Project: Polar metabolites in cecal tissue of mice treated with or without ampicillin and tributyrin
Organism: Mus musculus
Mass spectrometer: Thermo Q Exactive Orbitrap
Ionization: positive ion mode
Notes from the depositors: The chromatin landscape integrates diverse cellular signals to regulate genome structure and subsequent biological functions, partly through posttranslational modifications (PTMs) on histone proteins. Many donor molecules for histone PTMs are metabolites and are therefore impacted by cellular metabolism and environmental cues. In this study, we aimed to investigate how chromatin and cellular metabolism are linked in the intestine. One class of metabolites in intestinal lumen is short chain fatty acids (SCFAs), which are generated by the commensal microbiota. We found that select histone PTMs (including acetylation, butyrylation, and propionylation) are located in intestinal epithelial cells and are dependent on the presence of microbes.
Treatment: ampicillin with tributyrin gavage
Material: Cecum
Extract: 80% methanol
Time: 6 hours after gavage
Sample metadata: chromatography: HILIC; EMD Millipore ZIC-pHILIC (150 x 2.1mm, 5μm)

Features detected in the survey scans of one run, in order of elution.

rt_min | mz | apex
13.73 | 304.161 | 3.5e5
13.73 | 259.092 | 3.0e5
13.73 | 192.087 | 2.4e5
13.73 | 366.064 | 1.9e5
13.73 | 346.161 | 1.4e5
13.73 | 219.097 | 1.4e5
13.73 | 235.092 | 1.2e5
13.73 | 367.164 | 1.0e5
13.73 | 210.076 | 9.7e4
13.73 | 332.098 | 9.0e4
13.73 | 297.145 | 8.5e4
13.73 | 231.109 | 7.9e4
13.76 | 282.118 | 8.7e5
13.76 | 81.044 | 1.5e5
13.76 | 205.090 | 1.2e5
13.76 | 261.108 | 1.1e5
13.76 | 294.118 | 9.7e4
13.76 | 404.037 | 9.3e4
13.76 | 144.102 | 8.5e4
13.79 | 239.139 | 7.1e5
13.79 | 164.085 | 5.3e5
13.79 | 365.105 | 3.7e5
13.79 | 95.060 | 3.7e5
13.79 | 184.073 | 3.1e5
13.79 | 224.113 | 2.4e5
13.79 | 264.108 | 2.3e5
13.79 | 89.071 | 2.2e5
13.79 | 228.098 | 1.9e5
13.79 | 348.129 | 1.9e5
13.79 | 232.081 | 1.6e5
13.79 | 124.039 | 1.4e5
13.79 | 148.060 | 1.3e5
13.79 | 117.066 | 1.2e5
13.79 | 253.121 | 9.7e4
13.79 | 402.040 | 9.1e4
13.79 | 98.060 | 8.5e4
13.79 | 348.139 | 8.3e4
13.80 | 713.068 | 1.1e5
13.80 | 669.348 | 1.0e5
13.80 | 715.065 | 9.3e4
13.80 | 711.071 | 8.8e4
13.83 | 238.092 | 9.9e5
13.83 | 360.150 | 5.6e5
13.83 | 328.114 | 5.5e5
13.83 | 84.044 | 4.0e5
13.83 | 276.196 | 3.3e5
13.83 | 180.087 | 2.7e5
13.83 | 82.052 | 2.5e5
13.83 | 220.082 | 2.5e5
13.83 | 381.079 | 2.1e5
13.83 | 234.108 | 1.6e5
13.83 | 358.106 | 1.6e5
13.83 | 308.091 | 1.6e5
13.83 | 98.984 | 1.6e5
13.83 | 145.049 | 1.5e5
13.83 | 127.039 | 1.2e5
13.83 | 283.122 | 1.2e5
13.83 | 192.050 | 1.2e5
13.83 | 177.106 | 1.1e5
13.83 | 241.155 | 1.0e5
13.83 | 138.066 | 9.6e4
13.83 | 272.124 | 9.2e4
13.83 | 169.036 | 8.1e4
13.86 | 127.015 | 2.4e5
13.86 | 245.113 | 1.8e5
13.86 | 289.049 | 1.8e5
13.86 | 163.060 | 1.7e5
13.86 | 432.171 | 1.5e5
13.86 | 189.087 | 1.5e5
13.86 | 192.066 | 1.4e5
13.86 | 374.203 | 1.4e5
13.86 | 85.028 | 1.3e5
13.86 | 201.016 | 1.2e5
13.86 | 139.050 | 1.0e5
13.86 | 325.113 | 1.0e5
13.86 | 163.978 | 9.6e4
13.86 | 225.072 | 8.6e4
13.86 | 175.108 | 8.1e4
13.86 | 556.262 | 1.4e5
13.86 | 443.167 | 1.1e5
13.89 | 213.098 | 9.8e5
13.89 | 386.165 | 9.2e5
13.89 | 300.129 | 6.3e5
13.89 | 214.091 | 5.0e5
13.89 | 374.165 | 4.3e5
13.89 | 276.119 | 4.1e5
13.89 | 206.654 | 4.1e5
13.89 | 161.092 | 4.0e5
13.89 | 264.119 | 3.4e5
13.89 | 206.102 | 2.4e5
13.89 | 229.130 | 2.0e5
13.89 | 296.116 | 1.9e5
13.89 | 173.092 | 1.7e5
13.89 | 258.145 | 1.5e5
13.89 | 70.065 | 1.5e5
13.89 | 81.033 | 1.5e5
13.89 | 144.066 | 1.4e5
13.89 | 72.044 | 1.4e5
13.89 | 272.113 | 1.2e5
13.89 | 362.084 | 1.2e5
13.89 | 367.150 | 1.0e5
13.89 | 247.129 | 9.4e4
13.89 | 162.112 | 9.0e4
13.89 | 126.055 | 8.9e4
13.89 | 254.069 | 8.9e4
13.89 | 100.039 | 8.1e4
13.89 | 100.050 | 7.9e4
13.89 | 113.090 | 7.9e4
13.90 | 773.078 | 3.5e5
13.90 | 458.237 | 8.8e4
13.92 | 190.118 | 5.7e5
13.92 | 342.166 | 4.3e5
13.92 | 108.011 | 4.3e5
13.92 | 69.033 | 3.0e5
13.92 | 357.139 | 1.7e5
13.92 | 137.046 | 1.6e5
13.92 | 109.028 | 1.2e5
13.92 | 332.075 | 1.1e5
13.93 | 528.242 | 1.4e5
13.93 | 733.847 | 1.3e5
13.95 | 128.070 | 2.5e5
13.95 | 246.079 | 1.7e5
13.95 | 188.128 | 1.3e5
13.95 | 103.061 | 1.0e5
13.96 | 478.140 | 1.3e5
13.98 | 361.183 | 7.2e5
13.98 | 274.092 | 2.1e5
13.98 | 105.067 | 1.3e5
13.98 | 106.075 | 1.0e5
14.05 | 100.075 | 6.9e5
14.05 | 104.107 | 6.4e5
14.05 | 310.113 | 5.5e5
14.05 | 292.103 | 2.1e5
14.05 | 110.007 | 1.1e5
14.05 | 278.104 | 9.3e4
14.05 | 482.154 | 3.0e5
14.05 | 607.169 | 8.0e4
14.08 | 101.060 | 5.5e5
14.08 | 85.048 | 5.1e5
14.08 | 56.050 | 4.7e5
14.08 | 378.047 | 3.7e5
14.08 | 148.004 | 3.3e5
14.08 | 80.964 | 2.7e5
14.08 | 393.077 | 2.1e5
14.08 | 350.101 | 2.1e5
14.11 | 132.054 | 4.9e5
14.11 | 59.037 | 1.9e5
14.11 | 286.140 | 1.7e5
14.11 | 147.134 | 1.6e5
14.11 | 252.034 | 1.4e5
14.11 | 64.969 | 1.3e5
14.11 | 132.056 | 1.3e5
14.11 | 522.121 | 9.7e5
14.11 | 647.135 | 4.3e5
14.11 | 518.093 | 3.4e5
14.11 | 772.150 | 2.5e5
14.11 | 768.122 | 1.5e5
14.11 | 759.608 | 9.5e4
14.11 | 600.091 | 9.2e4
14.11 | 697.102 | 9.1e4
14.11 | 754.093 | 8.0e4
14.14 | 127.019 | 9.2e5
14.14 | 131.047 | 3.4e5
14.14 | 145.044 | 2.5e5
14.14 | 125.976 | 2.3e5
14.14 | 75.031 | 1.5e5
14.14 | 467.144 | 1.3e5
14.14 | 688.588 | 1.2e5
14.14 | 813.603 | 8.5e4
14.14 | 488.199 | 8.5e4
14.17 | 157.064 | 1.7e5
14.20 | 168.044 | 4.0e5
14.20 | 172.080 | 2.3e5
14.20 | 126.068 | 1.5e5
14.20 | 377.054 | 1.4e5
14.20 | 163.978 | 1.4e5
14.20 | 247.140 | 1.3e5
14.23 | 342.129 | 2.3e5
14.23 | 203.114 | 1.7e5
14.23 | 337.106 | 9.2e4
14.26 | 100.076 | 7.0e5
14.26 | 187.144 | 5.2e5
14.29 | 255.097 | 7.4e5
14.29 | 88.112 | 5.4e5
14.29 | 198.124 | 4.8e5
14.29 | 238.135 | 3.0e5
14.29 | 145.108 | 2.4e5
14.29 | 115.063 | 2.4e5
14.29 | 194.118 | 1.7e5
14.29 | 84.056 | 1.3e5
14.29 | 58.065 | 1.2e5
14.29 | 124.087 | 1.2e5
14.32 | 201.054 | 1.6e5
14.32 | 166.086 | 1.5e5
14.32 | 232.093 | 1.3e5
14.32 | 80.049 | 1.0e5
14.32 | 144.102 | 9.4e4
14.32 | 220.118 | 9.3e4
14.32 | 302.135 | 7.8e4
14.36 | 111.055 | 1.8e5
14.36 | 168.029 | 1.4e5
14.36 | 284.106 | 9.1e4
14.36 | 259.129 | 8.9e4
14.36 | 111.075 | 8.4e4
14.36 | 773.078 | 3.7e5
14.36 | 664.786 | 1.2e5
14.36 | 758.135 | 9.5e4
14.39 | 309.129 | 3.4e5
14.39 | 103.086 | 3.1e5
14.39 | 304.150 | 2.9e5
14.39 | 247.129 | 2.3e5
14.39 | 101.034 | 1.7e5
14.39 | 175.108 | 1.7e5
14.39 | 119.058 | 1.4e5
14.39 | 148.097 | 1.2e5
14.39 | 172.116 | 1.2e5
14.39 | 99.055 | 1.2e5
14.39 | 258.075 | 1.1e5
14.39 | 256.101 | 1.0e5
14.39 | 100.050 | 8.2e4
14.39 | 261.108 | 8.1e4
14.39 | 523.049 | 1.5e5
14.39 | 508.106 | 1.4e5
14.39 | 633.120 | 1.1e5
14.39 | 610.313 | 1.0e5
14.39 | 469.071 | 8.2e4
14.42 | 162.076 | 6.7e5
14.42 | 144.982 | 4.3e5
14.42 | 175.071 | 3.9e5
14.42 | 409.182 | 2.9e5
14.42 | 216.087 | 2.2e5
14.42 | 79.043 | 2.2e5
14.42 | 95.060 | 1.9e5
14.42 | 341.157 | 1.7e5
14.42 | 150.112 | 1.6e5
14.42 | 350.121 | 1.5e5
14.42 | 211.108 | 1.4e5
14.42 | 318.130 | 1.3e5
14.42 | 121.069 | 1.0e5
14.42 | 155.107 | 9.6e4
14.42 | 247.092 | 9.2e4
14.42 | 77.036 | 8.9e4
14.42 | 171.149 | 8.6e4
14.43 | 490.160 | 2.8e5
14.45 | 271.153 | 5.1e5
14.45 | 248.113 | 5.1e5
14.45 | 74.023 | 3.0e5
14.45 | 117.066 | 2.9e5
14.45 | 134.058 | 2.1e5
14.45 | 116.082 | 2.0e5
14.45 | 198.076 | 1.8e5
14.45 | 157.074 | 1.7e5
14.45 | 175.144 | 1.6e5
14.45 | 171.017 | 1.5e5
14.45 | 363.187 | 1.4e5
14.45 | 222.097 | 1.3e5
14.45 | 158.081 | 1.2e5
14.45 | 151.096 | 1.1e5
14.45 | 329.193 | 1.0e5
14.45 | 227.103 | 8.6e4
14.46 | 541.299 | 2.1e5
14.46 | 447.221 | 1.2e5
14.48 | 116.034 | 7.7e5
14.48 | 155.043 | 4.6e5
14.48 | 292.120 | 3.8e5
14.48 | 272.172 | 3.0e5
14.48 | 276.167 | 2.6e5
14.48 | 124.039 | 1.2e5
14.48 | 246.079 | 1.2e5
14.48 | 288.119 | 1.1e5
14.48 | 291.124 | 7.8e4
14.52 | 246.156 | 8.8e5
14.52 | 104.107 | 6.9e5
14.52 | 203.103 | 4.8e5
14.52 | 134.081 | 4.6e5
14.52 | 136.590 | 3.0e5
14.52 | 231.098 | 2.6e5
14.52 | 151.035 | 2.3e5
14.52 | 365.105 | 1.4e5
14.52 | 189.098 | 1.2e5
14.52 | 358.161 | 1.1e5
14.52 | 303.177 | 1.1e5
14.52 | 157.061 | 1.1e5
14.52 | 316.162 | 1.0e5
14.52 | 158.118 | 1.0e5
14.52 | 230.096 | 9.5e4
14.52 | 240.142 | 9.4e4
14.52 | 140.082 | 8.7e4
14.52 | 477.212 | 1.0e5
14.55 | 233.113 | 3.9e5
14.55 | 244.166 | 3.5e5
14.55 | 146.980 | 1.8e5
14.55 | 240.098 | 1.2e5
14.55 | 70.065 | 1.2e5
14.55 | 381.079 | 9.1e4
14.55 | 226.082 | 8.6e4
14.55 | 121.105 | 8.3e4
14.55 | 475.178 | 2.0e5
14.58 | 245.113 | 3.0e5
14.58 | 163.071 | 1.5e5
14.58 | 84.081 | 1.0e5
14.58 | 247.159 | 8.6e4
14.58 | 457.169 | 1.9e5
14.61 | 227.114 | 7.7e5
14.61 | 150.076 | 3.9e5
14.61 | 276.196 | 3.4e5
14.61 | 320.091 | 3.0e5
14.61 | 238.045 | 2.4e5
14.61 | 198.089 | 2.3e5
14.61 | 291.097 | 2.1e5
14.61 | 206.102 | 1.7e5
14.61 | 235.634 | 1.7e5
14.61 | 204.134 | 1.6e5
14.61 | 58.065 | 1.4e5
14.61 | 191.164 | 1.4e5
14.61 | 214.099 | 1.4e5
14.61 | 305.134 | 1.4e5
14.61 | 389.517 | 1.3e5
14.61 | 97.028 | 9.2e4
14.62 | 686.098 | 1.4e5
14.64 | 100.112 | 9.5e5
14.64 | 255.134 | 2.6e5
14.64 | 145.119 | 2.6e5
14.64 | 106.086 | 1.9e5
14.64 | 200.068 | 1.5e5
14.64 | 254.019 | 1.4e5
14.64 | 330.095 | 1.3e5
14.64 | 170.117 | 1.3e5
14.64 | 158.104 | 1.1e5
14.64 | 156.102 | 1.1e5
14.65 | 558.179 | 8.7e4
14.67 | 288.228 | 3.8e5
14.67 | 431.119 | 3.7e5
14.67 | 320.037 | 2.9e5
14.67 | 417.187 | 2.4e5
14.67 | 248.160 | 1.1e5
14.67 | 323.145 | 1.0e5
14.67 | 319.040 | 9.5e4
14.67 | 182.081 | 8.1e4
14.68 | 690.113 | 9.4e5
14.68 | 692.129 | 3.2e5
14.68 | 668.109 | 2.5e5
14.68 | 669.115 | 2.3e5
14.68 | 443.585 | 1.2e5
14.68 | 868.160 | 9.1e4
14.68 | 672.102 | 7.8e4
14.70 | 116.070 | 9.5e5
14.70 | 439.105 | 6.2e5
14.70 | 241.063 | 5.9e5
14.70 | 83.060 | 5.8e5
14.70 | 214.091 | 5.0e5
14.70 | 246.145 | 3.3e5
14.70 | 280.139 | 2.0e5
14.70 | 173.021 | 2.0e5
14.70 | 345.560 | 1.8e5
14.70 | 107.047 | 1.7e5
14.70 | 427.151 | 1.3e5
14.70 | 122.081 | 1.2e5
14.70 | 98.984 | 1.1e5
14.70 | 188.128 | 1.1e5
14.70 | 89.071 | 9.8e4
14.70 | 63.048 | 9.7e4
14.70 | 217.061 | 8.9e4
14.70 | 124.052 | 8.4e4
14.70 | 165.100 | 8.0e4
14.71 | 542.068 | 8.8e5
14.71 | 444.083 | 5.9e5
14.71 | 524.058 | 2.7e5
14.71 | 689.117 | 2.2e5
14.71 | 448.166 | 1.7e5
14.71 | 768.091 | 1.2e5
14.71 | 646.176 | 1.1e5
14.73 | 114.055 | 3.5e5
14.73 | 218.150 | 3.0e5
14.73 | 164.092 | 2.7e5
14.73 | 329.091 | 1.9e5
14.73 | 214.059 | 1.5e5
14.73 | 141.066 | 1.3e5
14.73 | 178.071 | 8.3e4
14.73 | 74.023 | 7.8e4
14.74 | 566.165 | 1.5e5
14.74 | 492.192 | 1.3e5
14.76 | 277.103 | 9.2e5
14.76 | 130.097 | 6.3e5
14.76 | 259.092 | 5.1e5
14.76 | 194.058 | 2.8e5
14.76 | 391.159 | 1.9e5
14.76 | 260.053 | 1.9e5
14.76 | 371.229 | 1.8e5
14.76 | 180.086 | 1.6e5
14.76 | 58.065 | 1.6e5
14.76 | 286.060 | 1.4e5
14.76 | 176.178 | 7.9e4
14.76 | 196.081 | 7.8e4
14.77 | 559.158 | 6.5e5
14.77 | 640.202 | 3.3e5
14.77 | 563.126 | 3.0e5
14.77 | 632.216 | 2.1e5
14.77 | 571.112 | 2.1e5
14.77 | 728.218 | 1.7e5
